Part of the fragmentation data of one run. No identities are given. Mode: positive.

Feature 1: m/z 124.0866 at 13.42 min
mz	I(rel)
123.0928	14
123.1159	3
123.9641	3
124.0368	13
124.0868	100

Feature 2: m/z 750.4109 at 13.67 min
mz	I(rel)
209.1305	3
219.0928	5
299.0261	4
331.1469	4
333.0627	3
387.2133	4
431.1223	4
489.1811	4
637.2826	4
653.3027	4
693.3523	13
694.3586	6
695.3481	7
709.3854	100
710.3880	46
711.3816	45
712.3774	19
750.4026	4

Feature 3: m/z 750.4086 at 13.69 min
mz	I(rel)
693.3516	11
694.3534	4
695.3493	5
709.3817	100
710.3837	54
711.3833	37
712.3853	19

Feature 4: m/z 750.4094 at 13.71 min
mz	I(rel)
219.0934	4
471.1493	4
637.2900	3
653.3221	5
693.3555	9
694.3513	4
695.3597	6
709.3834	100
710.3856	50
711.3823	35
712.3856	17
750.4038	5

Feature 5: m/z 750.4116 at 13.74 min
mz	I(rel)
219.0897	3
269.0916	4
387.1730	3
388.2018	3
487.1916	4
491.1649	6
637.2934	3
693.3519	15
694.3544	10
695.3513	15
696.3415	3
709.3813	100
710.3903	50
711.3805	28
712.3873	18

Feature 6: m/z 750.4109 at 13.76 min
mz	I(rel)
175.1117	5
281.0726	3
331.1440	9
333.0697	4
387.2218	5
409.2300	3
431.1252	4
489.2078	3
630.0167	4
638.2737	4
653.3259	3
693.3515	11
694.3541	10
695.3528	14
698.3489	3
709.3829	100
710.3816	46
711.3804	32
711.6845	3
712.3735	6
713.3846	7

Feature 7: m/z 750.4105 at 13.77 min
mz	I(rel)
143.0147	5
195.1006	4
199.9903	5
219.0882	6
237.1069	7
251.0835	4
272.9141	4
331.1579	8
376.9349	6
388.2054	8
433.1310	6
447.2031	6
471.1447	5
506.2021	5
575.3474	5
637.2919	7
651.5948	5
653.3261	6
693.3524	15
694.3591	6
695.3823	5
709.0408	5
709.3823	100
710.3866	62
710.5215	5
711.3851	32
711.4978	6
712.3820	26

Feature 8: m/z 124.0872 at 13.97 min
mz	I(rel)
83.0639	2
124.0870	100

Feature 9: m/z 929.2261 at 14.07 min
mz	I(rel)
149.0410	3
211.0448	3
226.0505	4
285.0119	8
299.0592	10
301.0598	5
337.8944	4
342.0083	3
355.0674	10
356.0725	14
357.0680	11
359.0270	11
360.0302	4
371.0986	18
372.0820	4
372.1099	6
373.1008	7
374.0934	4
392.1421	4
429.0885	8
430.0911	9
445.1255	7
446.1159	5
447.1031	6
503.0911	4
513.8993	4
926.2736	4
929.2248	100

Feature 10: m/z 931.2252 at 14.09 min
mz	I(rel)
107.9671	4
147.0667	6
209.0065	7
210.9269	4
224.0664	4
225.0424	4
264.8417	4
289.1325	5
321.2502	6
339.0985	4
343.0244	5
356.0762	7
425.8679	10
428.9634	4
448.9444	5
516.8160	6
579.1121	4
581.1340	4
599.7216	5
615.7246	4
638.8816	4
643.8704	5
669.7430	5
704.3445	5
711.8717	4
927.2986	4
929.2300	100
931.2233	50

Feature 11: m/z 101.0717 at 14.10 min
mz	I(rel)
100.0731	14
101.0714	100

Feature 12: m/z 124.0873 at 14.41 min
mz	I(rel)
123.0907	24
123.1535	1
123.9646	26
124.0396	6
124.0867	100

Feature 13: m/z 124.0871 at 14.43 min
mz	I(rel)
83.0599	3
124.0872	100

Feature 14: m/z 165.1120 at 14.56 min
mz	I(rel)
108.0524	7
123.9621	24
124.0859	9
125.0875	23
146.9881	9
147.0891	8
148.0874	23
149.0891	9
153.1385	5
165.1155	100

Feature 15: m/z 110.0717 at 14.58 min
mz	I(rel)
99.5155	16
110.0744	100

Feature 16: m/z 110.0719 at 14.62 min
mz	I(rel)
108.5167	7
110.0716	100

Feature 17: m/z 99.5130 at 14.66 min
mz	I(rel)
77.9397	7
78.9996	9
88.0053	72
88.0530	9
97.0105	100
98.0065	36

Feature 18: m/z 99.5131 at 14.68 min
mz	I(rel)
76.9359	4
79.0031	9
88.0050	43
97.0100	100
98.0082	25

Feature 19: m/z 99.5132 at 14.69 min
mz	I(rel)
87.0028	5
88.0034	26
89.0037	7
97.0098	100
97.0353	5
98.0077	28

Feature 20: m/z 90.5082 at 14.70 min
mz	I(rel)
78.0033	15
78.9980	7
87.0051	100
88.0063	78
88.0259	11
89.0081	13

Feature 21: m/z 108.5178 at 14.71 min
mz	I(rel)
77.9968	7
86.0073	17
87.0055	100
90.9030	12
93.9554	6
95.0118	32
95.0366	10
96.0099	67
97.0087	10
97.0277	9
98.0148	12
99.0137	7
106.0149	7

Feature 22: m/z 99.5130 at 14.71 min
mz	I(rel)
77.9999	13
79.0015	20
79.0189	13
83.9971	13
87.0039	59
88.0058	64
88.0262	16
96.0104	100
97.0096	58
97.9893	15
98.0082	88

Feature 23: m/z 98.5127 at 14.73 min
mz	I(rel)
76.9308	6
79.0184	9
82.9977	5
86.0089	14
87.0049	100
90.9491	16
95.0095	9
95.0307	6
95.0722	3
96.0109	54
97.0113	18

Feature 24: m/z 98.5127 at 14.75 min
mz	I(rel)
86.0071	15
87.0055	100
88.0050	7
89.0151	5
89.9600	3
95.0137	4
96.0100	91
97.0089	7

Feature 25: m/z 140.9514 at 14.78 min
mz	I(rel)
82.0260	6
89.9405	9
90.9456	5
98.9758	11
100.9451	8
106.9541	6
113.9650	32
116.9876	19
118.9460	6
121.8428	6
121.8975	6
122.0212	5
125.9606	4
128.9575	9
130.9648	16
131.9773	15
132.9488	6
134.9975	9
140.9498	100

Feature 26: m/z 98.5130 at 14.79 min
mz	I(rel)
86.0088	15
86.9098	6
87.0056	100
88.0021	8
88.9530	4
95.0099	5
96.0109	92
97.0104	11

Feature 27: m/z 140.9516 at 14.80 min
mz	I(rel)
88.9330	6
90.9478	11
98.9795	9
100.9378	8
105.0418	9
112.9548	4
113.9627	8
116.9824	7
119.0180	10
125.9567	7
127.9655	9
131.9791	12
135.0013	4
138.9794	13
140.9504	100

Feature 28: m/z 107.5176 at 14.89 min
mz	I(rel)
77.0023	21
86.0073	100
88.9325	18
90.9493	15
95.0117	18
97.0112	19
104.0189	17
104.8511	13
105.0135	18

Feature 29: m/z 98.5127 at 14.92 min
mz	I(rel)
78.0005	7
86.0064	3
87.0050	100
88.9545	5
90.0119	4
95.0117	13
96.0100	60
97.0063	5

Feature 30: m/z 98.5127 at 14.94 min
mz	I(rel)
77.9989	10
86.0093	8
87.0050	100
87.0710	4
88.9547	5
90.9463	12
96.0097	57
96.1031	4

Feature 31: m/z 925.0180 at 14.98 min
mz	I(rel)
247.9290	10
321.9323	8
339.9404	4
341.9400	5
433.9447	7
453.9482	7
545.9491	8
565.9678	13
566.9626	4
657.9709	6
677.9823	28
678.9805	5
789.9882	19
790.9866	4
922.0119	100
922.1255	3
923.0124	20

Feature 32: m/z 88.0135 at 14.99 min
mz	I(rel)
77.0051	14
78.0006	100
79.9480	16
80.9988	16
83.0048	18
86.0059	41

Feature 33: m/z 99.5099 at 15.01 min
mz	I(rel)
76.9323	3
77.9970	4
82.9964	3
86.0099	3
87.0052	100
87.1127	4
88.0055	24
90.9477	17
95.0093	3
96.0101	66
97.0099	26

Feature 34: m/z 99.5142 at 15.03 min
mz	I(rel)
78.0030	11
83.0009	5
83.0288	3
86.0054	3
87.0065	100
88.0070	9
90.0033	3
90.9495	8
92.0476	5
92.9500	6
95.9860	4
96.0117	66
97.0127	21

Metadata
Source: Citrus sinensis
MS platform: maXis 4G
This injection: material: leaf; extract: ethanol (100%)
Title: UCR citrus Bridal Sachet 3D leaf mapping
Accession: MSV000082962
